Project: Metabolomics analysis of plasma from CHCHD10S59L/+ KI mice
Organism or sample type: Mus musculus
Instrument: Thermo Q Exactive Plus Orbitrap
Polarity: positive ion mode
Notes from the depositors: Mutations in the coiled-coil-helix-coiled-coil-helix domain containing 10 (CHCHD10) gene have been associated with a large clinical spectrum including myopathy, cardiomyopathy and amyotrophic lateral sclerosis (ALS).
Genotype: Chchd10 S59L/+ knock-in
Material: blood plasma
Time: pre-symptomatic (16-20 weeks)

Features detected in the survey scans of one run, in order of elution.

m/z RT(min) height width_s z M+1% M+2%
590.428 1.39 1.0e6 2 - - -
804.588 1.39 8.9e5 2 2 70 -
811.597 1.39 8.3e5 2 - - -
753.554 1.39 8.2e5 2 - - -
182.118 1.39 8.1e5 6 - - -
157.134 1.39 7.8e5 2 - - -
389.200 1.39 7.7e5 2 - - -
724.534 1.39 7.7e5 1 2 106 -
165.091 1.39 7.5e5 9 - - -
614.485 1.39 7.3e5 2 - - -
322.239 1.39 7.3e5 2 - - -
544.295 1.39 7.1e5 1 - - -
666.491 1.39 7.0e5 3 - - -
591.434 1.39 6.7e5 3 - - -
768.560 1.39 6.6e5 2 - - -
228.124 1.39 5.6e5 3 - - -
394.307 1.39 5.6e5 2 - - -
449.339 1.39 5.6e5 2 - - -
106.074 1.39 5.2e5 5 - - -
289.192 1.39 4.9e5 2 - - -
82.074 1.39 4.7e5 2 - - -
397.307 1.39 1.9e6 2 1 26 -
556.443 1.39 1.6e6 2 - - -
322.250 1.39 1.5e6 2 - - -
544.331 1.39 1.3e6 2 1 37 -
189.113 1.39 1.2e6 2 - - -
379.297 1.39 1.2e6 2 - - -
370.280 1.39 9.0e5 2 - - -
584.475 1.39 9.0e5 2 - - -
634.454 1.39 8.2e5 2 - - -
395.328 1.39 8.1e5 2 - - -
479.349 1.39 7.9e5 2 - - -
140.107 1.39 7.9e5 2 - - -
629.796 1.39 6.5e5 2 - - -
311.270 1.39 6.4e5 1 - - -
659.484 1.39 6.2e5 2 - - -
600.446 1.39 6.1e5 2 - - -
739.538 1.39 6.0e5 2 - - -
560.345 1.39 5.9e5 2 - - -
102.092 1.39 5.9e5 4 - - -
359.255 1.39 5.3e5 2 - - -
634.804 1.39 4.2e5 1 - - -
586.105 1.39 4.1e5 3 - - -
318.243 1.39 4.1e5 2 - - -
305.223 1.39 4.0e5 4 - - -
289.180 1.39 3.9e5 4 - - -
263.201 1.39 1.7e6 3 - - -
628.501 1.39 1.2e6 2 - - -
702.519 1.39 1.2e6 2 - - -
775.568 1.39 9.8e5 3 2 88 -
281.231 1.39 9.0e5 2 - - -
361.248 1.39 8.8e5 4 - - -
132.081 1.39 7.7e5 3 - - -
546.310 1.39 7.3e5 2 - - -
487.373 1.39 7.0e5 2 - - -
367.271 1.39 6.7e5 3 - - -
129.070 1.39 6.3e5 3 - - -
379.260 1.39 6.1e5 3 - - -
408.323 1.39 5.5e5 3 - - -
695.512 1.39 5.0e5 2 - - -
96.081 1.39 4.2e5 3 - - -
139.076 1.40 1.6e6 2 - - -
307.239 1.40 1.6e6 2 - - -
337.250 1.40 1.5e6 2 - - -
375.263 1.40 1.1e6 2 - - -
600.469 1.40 9.3e5 2 - - -
557.414 1.40 7.3e5 2 - - -
371.255 1.40 7.2e5 17 - - -
178.123 1.40 6.8e5 4 - - -
383.255 1.40 6.6e5 3 - - -
227.180 1.40 6.5e5 2 - - -
189.128 1.40 6.2e5 2 - - -
403.295 1.40 6.1e5 3 - - -
690.508 1.40 5.9e5 2 - - -
384.295 1.40 5.4e5 2 - - -
157.102 1.40 4.7e5 3 - - -
672.527 1.40 4.0e5 2 - - -
658.822 1.40 3.9e5 2 - - -
264.233 1.40 2.1e6 2 - - -
407.211 1.40 1.9e6 2 1 23 -
245.191 1.40 1.7e6 2 - - -
247.206 1.40 1.5e6 2 - - -
161.096 1.40 1.3e6 3 - - -
329.244 1.40 1.2e6 2 - - -
251.186 1.40 8.4e5 3 - - -
237.164 1.40 7.5e5 2 - - -
495.344 1.40 6.6e5 3 - - -
581.432 1.40 6.0e5 2 - - -
321.182 1.40 5.5e5 3 - - -
249.186 1.40 5.0e5 5 - - -
295.239 1.41 1.9e6 3 - - -
110.097 1.41 7.7e5 6 - - -
385.271 1.41 6.4e5 3 - - -
255.207 1.41 5.7e5 3 - - -
139.076 1.41 2.0e6 5 - - -
244.155 1.41 1.2e6 7 - - -
459.342 1.41 1.2e6 2 - - -
240.079 1.41 1.2e6 3 - - -
174.149 1.41 4.2e5 3 - - -
229.155 1.41 3.7e5 3 - - -
373.168 1.41 3.4e5 2 - - -
239.149 1.41 3.2e5 21 - - -
383.303 1.42 1.8e6 4 1 31 -
296.223 1.42 3.9e5 5 - - -
227.148 1.42 3.6e5 5 - - -
184.986 1.42 3.0e5 5 - - -
363.226 1.42 2.2e6 9 1 22 -
128.107 1.42 1.2e6 8 - - -
250.217 1.42 1.0e6 4 - - -
79.055 1.42 8.6e5 1 - - -
241.159 1.42 6.3e5 3 - - -
72.045 1.42 6.2e5 4 - - -
357.276 1.42 5.2e5 4 - - -
293.223 1.42 5.1e5 3 - - -
213.164 1.42 5.0e5 4 - - -
287.165 1.42 4.1e5 3 - - -
212.144 1.42 2.8e5 1 - - -
259.170 1.43 2.2e6 4 1 18 -
322.202 1.43 2.2e6 14 - - -
277.181 1.43 1.8e6 4 1 25 -
231.175 1.43 7.6e5 2 - - -
233.191 1.43 7.3e5 2 - - -
185.118 1.43 6.3e5 5 - - -
241.192 1.43 5.2e5 3 - - -
304.192 1.43 3.8e5 9 - - -
261.186 1.43 3.6e5 2 - - -
234.098 1.43 3.2e5 7 - - -
79.531 1.43 2.9e5 5 - - -
123.092 1.43 2.8e5 11 - - -
248.202 1.43 1.8e6 3 1 24 -
258.186 1.43 1.0e6 3 - - -
369.287 1.43 8.1e5 12 - - -
335.232 1.43 7.0e5 2 - - -
243.171 1.43 4.9e5 2 - - -
379.201 1.43 3.8e5 3 - - -
259.189 1.43 3.0e5 1 - - -
349.190 1.43 1.6e6 6 - - -
336.229 1.43 1.1e6 4 1 32 -
193.144 1.43 7.4e5 5 - - -
123.100 1.43 3.9e5 7 - - -
315.229 1.43 3.7e5 2 - - -
126.092 1.43 2.7e5 6 - - -
146.060 1.44 8.7e5 7 - - -
419.253 1.44 4.1e5 2 - - -
144.983 1.44 3.5e5 3 - - -
195.123 1.44 3.5e5 9 - - -
151.097 1.44 3.0e5 7 - - -
72.082 1.44 2.8e5 17 - - -
397.271 1.44 2.2e6 6 1 27 -
227.176 1.44 1.8e6 9 - - -
317.063 1.44 5.8e5 2 - - -
406.308 1.44 3.3e5 5 - - -
124.040 1.44 3.1e5 6 - - -
187.116 1.44 2.7e5 8 - - -
127.076 1.45 1.5e6 6 - - -
233.186 1.45 9.3e5 3 - - -
277.200 1.45 6.5e5 3 - - -
281.223 1.45 3.8e5 10 - - -
412.318 1.45 2.8e5 2 - - -
238.100 1.45 2.7e5 8 - - -
201.103 1.46 2.8e5 6 - - -
124.087 1.46 5.7e5 18 - - -
518.357 1.46 4.6e5 4 - - -
238.063 1.46 3.3e5 4 - - -
151.076 1.47 1.9e6 7 - - -
247.108 1.47 8.4e5 6 - - -
188.071 1.47 3.9e5 5 - - -
186.113 1.47 2.1e6 8 - - -
168.102 1.47 1.4e6 9 - - -
126.100 1.47 1.2e6 7 - - -
169.086 1.47 7.6e5 7 - - -
178.123 1.47 3.5e5 7 - - -
370.280 1.47 3.2e5 2 - - -
299.234 1.48 1.3e6 10 - - -
377.185 1.48 7.6e5 6 1 31 -
86.097 1.48 2.9e5 8 - - -
323.206 1.49 7.2e5 9 - - -
341.281 1.49 3.6e5 3 - - -
217.108 1.49 3.4e5 16 - - -
158.154 1.49 6.6e5 7 - - -
72.045 1.49 5.4e5 5 - - -
69.071 1.50 4.0e5 4 - - -
644.496 1.50 3.8e5 6 - - -
305.176 1.50 3.7e5 9 - - -
174.113 1.50 1.6e6 7 - - -
292.192 1.50 9.9e5 10 - - -
79.055 1.50 7.0e5 3 - - -
315.192 1.50 4.9e5 8 - - -
287.147 1.50 4.6e5 4 - - -
130.066 1.50 3.4e5 7 - - -
377.206 1.50 3.3e5 3 - - -
105.034 1.50 3.2e5 3 - - -
233.093 1.50 3.0e5 6 - - -
234.186 1.50 2.9e5 11 - - -
299.225 1.50 2.7e5 12 - - -
310.202 1.51 1.3e6 5 - - -
265.165 1.51 7.7e5 4 - - -
365.185 1.51 6.9e5 4 - - -
180.066 1.51 4.1e5 6 - - -
150.092 1.51 3.2e5 10 - - -
260.150 1.51 2.9e5 1 - - -
361.231 1.51 8.9e5 3 1 18 -
69.071 1.51 4.4e5 3 - - -
180.112 1.51 2.8e5 5 - - -
194.082 1.51 1.2e6 4 - - -
365.243 1.51 5.4e5 12 - - -
344.263 1.51 4.0e5 10 - - -
113.035 1.52 3.8e5 4 - - -
350.194 1.52 2.7e5 8 - - -
360.227 1.53 1.2e6 4 - - -
384.306 1.53 2.8e5 7 - - -
74.061 1.53 8.7e5 110 - - -
76.040 1.53 4.3e5 4 - - -
137.060 1.53 3.3e5 6 - - -
365.204 1.53 3.0e5 3 - - -
325.095 1.54 5.4e5 5 - - -
356.264 1.54 3.8e5 8 - - -
324.266 1.54 3.5e5 2 - - -
325.408 1.54 3.2e5 5 - - -
387.250 1.54 3.1e5 11 - - -
232.155 1.54 3.0e5 9 - - -
196.061 1.54 3.9e5 3 - - -
213.160 1.54 3.9e5 9 - - -
162.092 1.54 3.8e5 3 - - -
278.212 1.54 3.5e5 6 - - -
469.384 1.54 3.4e5 5 - - -
154.087 1.54 3.0e5 7 - - -
121.029 1.55 1.8e6 3 - - -
120.081 1.55 1.5e6 5 - - -
81.071 1.55 1.4e6 5 - - -
208.097 1.55 7.6e5 3 - - -
349.177 1.55 7.2e5 6 - - -
230.151 1.55 4.3e5 7 - - -
182.116 1.55 4.2e5 3 - - -
391.285 1.55 4.0e5 16 - - -
400.154 1.55 3.5e5 10 - - -
366.276 1.55 3.4e5 4 - - -
347.125 1.55 3.3e5 6 - - -
245.060 1.55 3.1e5 10 - - -
256.155 1.55 3.1e5 10 - - -
556.443 1.55 3.1e5 6 - - -
148.076 1.55 2.8e5 3 - - -
105.070 1.55 1.1e6 5 - - -
172.097 1.55 5.8e5 8 - - -
243.171 1.55 5.4e5 7 - - -
169.978 1.55 6.6e5 5 - - -
128.951 1.55 4.8e5 7 - - -
357.276 1.55 4.6e5 3 - - -
296.242 1.55 3.7e5 9 - - -
315.229 1.55 3.6e5 5 - - -
320.234 1.55 3.5e5 5 - - -
246.134 1.55 3.4e5 4 - - -
67.055 1.56 8.9e5 13 - - -
205.042 1.56 6.6e5 7 - - -
136.076 1.56 3.1e5 13 - - -
155.071 1.56 2.9e5 6 - - -
222.069 1.56 1.0e6 8 1 20 38
72.045 1.57 3.9e5 11 - - -
73.029 1.57 2.7e5 24 - - -
251.103 1.57 8.9e5 4 - - -
151.006 1.57 7.0e5 2 - - -
154.991 1.57 3.4e5 6 - - -
69.071 1.57 3.4e5 6 - - -
238.144 1.57 2.9e5 13 - - -
374.209 1.57 2.9e5 5 - - -
233.983 1.57 2.7e5 3 - - -
301.177 1.58 7.7e5 5 - - -
238.108 1.58 5.4e5 4 - - -
386.138 1.58 2.2e6 9 1 18 34
301.213 1.58 1.9e6 5 1 18 -
127.051 1.58 8.8e5 5 - - -
188.067 1.58 3.3e5 5 - - -
409.190 1.58 3.1e5 3 - - -
181.061 1.58 3.0e5 3 - - -
365.172 1.58 3.0e5 3 - - -
156.041 1.58 2.9e5 5 - - -
300.237 1.58 2.9e5 5 - - -
184.097 1.59 1.8e6 4 1 10 -
295.239 1.59 1.6e6 10 - - -
160.097 1.59 1.2e6 18 - - -
242.100 1.59 6.7e5 3 - - -
347.195 1.59 4.7e5 9 - - -
323.197 1.59 4.0e5 4 - - -
450.298 1.59 3.2e5 12 - - -
295.109 1.59 5.7e5 7 - - -
532.331 1.59 5.1e5 4 1 36 -
245.154 1.59 3.1e5 10 - - -
149.060 1.59 3.1e5 12 - - -
202.108 1.59 1.7e6 4 1 14 -
260.150 1.59 1.3e6 4 - - -
342.276 1.59 8.6e5 8 - - -
167.071 1.59 7.3e5 5 - - -
261.124 1.59 5.2e5 6 - - -
384.287 1.60 1.5e6 11 1 23 -
224.129 1.60 1.0e6 4 - - -
275.165 1.60 3.7e5 12 - - -
104.071 1.60 3.2e5 59 - - -
239.140 1.61 6.4e5 4 - - -
97.040 1.61 5.8e5 5 - - -
262.181 1.61 4.7e5 6 - - -
264.121 1.61 2.9e5 3 - - -
600.470 1.61 2.9e5 7 - - -
397.282 1.61 2.8e5 11 - - -
374.200 1.61 6.9e5 9 - - -
207.102 1.61 4.3e5 5 - - -
395.255 1.61 3.0e5 13 - - -
236.138 1.61 2.7e5 7 - - -
372.287 1.62 1.5e6 7 1 20 -
267.135 1.62 8.1e5 4 - - -
319.200 1.62 5.8e5 11 - - -
280.192 1.62 5.0e5 8 - - -
83.050 1.62 3.8e5 12 - - -
189.091 1.62 3.2e5 4 - - -
146.118 1.62 2.3e6 5 1 8 -
128.107 1.62 1.2e6 5 - - -
225.113 1.62 5.1e5 4 - - -
315.265 1.62 3.6e5 6 - - -
364.230 1.63 3.8e5 3 - - -
343.260 1.63 1.7e6 10 - - -
326.217 1.64 1.6e6 9 - - -
337.213 1.64 1.1e6 13 - - -
217.192 1.64 4.8e5 5 - - -
500.347 1.64 2.9e5 6 - - -
129.091 1.64 7.5e5 5 - - -
125.016 1.64 6.5e5 8 - - -
319.185 1.64 5.0e5 2 - - -
149.024 1.64 4.6e5 27 - - -
351.227 1.64 4.5e5 6 - - -
210.111 1.64 3.5e5 3 - - -
376.198 1.64 3.5e5 11 - - -
452.313 1.64 2.8e5 8 - - -
339.248 1.64 2.0e6 10 1 13 -
333.149 1.64 6.0e5 5 - - -
233.186 1.64 4.6e5 3 - - -
492.344 1.64 4.4e5 11 - - -
283.202 1.65 1.4e6 8 1 18 -
207.058 1.65 9.6e5 13 - - -
166.123 1.65 4.7e5 7 - - -
466.366 1.65 4.6e5 4 - - -
251.150 1.65 4.3e5 4 - - -
127.112 1.65 3.9e5 5 - - -
261.186 1.65 3.9e5 7 - - -
222.113 1.65 3.7e5 11 - - -
309.191 1.65 3.3e5 5 - - -
460.355 1.65 3.3e5 11 - - -
152.107 1.65 1.8e6 6 1 12 -
295.203 1.65 1.7e6 8 1 25 -
455.369 1.65 8.4e5 5 - - -
93.071 1.65 7.9e5 13 - - -
240.160 1.65 7.7e5 4 - - -
117.070 1.65 7.1e5 6 - - -
383.255 1.65 6.8e5 11 - - -
358.271 1.65 5.4e5 7 - - -
255.171 1.65 5.0e5 9 - - -
289.101 1.65 4.6e5 8 - - -
379.201 1.65 4.3e5 4 - - -
139.112 1.65 4.2e5 8 - - -
379.222 1.66 9.2e5 5 1 22 -
402.298 1.66 7.8e5 4 - - -
209.055 1.66 3.7e5 11 - - -
192.069 1.66 8.2e5 6 - - -
138.128 1.66 5.7e5 5 - - -
370.271 1.66 4.7e5 8 - - -
120.102 1.66 4.0e5 22 - - -
512.371 1.66 3.9e5 7 - - -
476.349 1.66 3.4e5 9 - - -
324.229 1.67 1.2e6 7 - - -
200.140 1.67 6.7e5 5 - - -
299.197 1.67 4.6e5 4 - - -
436.282 1.67 4.2e5 7 - - -
269.187 1.67 3.7e5 6 - - -
289.181 1.67 1.5e6 7 - - -
305.223 1.67 1.4e6 8 1 21 -
311.197 1.67 1.1e6 5 1 22 -
330.248 1.67 8.4e5 8 - - -
387.306 1.67 5.7e5 5 - - -
373.235 1.67 4.4e5 6 - - -
237.160 1.67 3.3e5 6 - - -
240.171 1.67 2.8e5 5 - - -
380.255 1.67 2.7e5 3 - - -
464.350 1.68 2.1e6 7 1 30 -
321.218 1.68 1.6e6 10 - - -
343.224 1.68 1.2e6 10 1 32 -
468.381 1.68 1.1e6 11 - - -
247.108 1.68 7.8e5 5 - - -
270.218 1.68 7.3e5 8 - - -
359.255 1.68 7.2e5 6 - - -
340.213 1.68 7.2e5 7 - - -
156.139 1.68 7.0e5 6 - - -
308.187 1.68 5.9e5 9 - - -
367.271 1.68 5.2e5 7 - - -
341.209 1.68 3.9e5 9 - - -
271.170 1.68 3.7e5 7 - - -
353.208 1.68 3.7e5 7 - - -
364.223 1.68 3.3e5 3 - - -
520.376 1.68 3.0e5 7 - - -
309.182 1.68 2.9e5 7 - - -
450.334 1.68 2.8e5 9 - - -
194.118 1.68 8.0e5 32 - - -
140.107 1.68 5.2e5 7 - - -
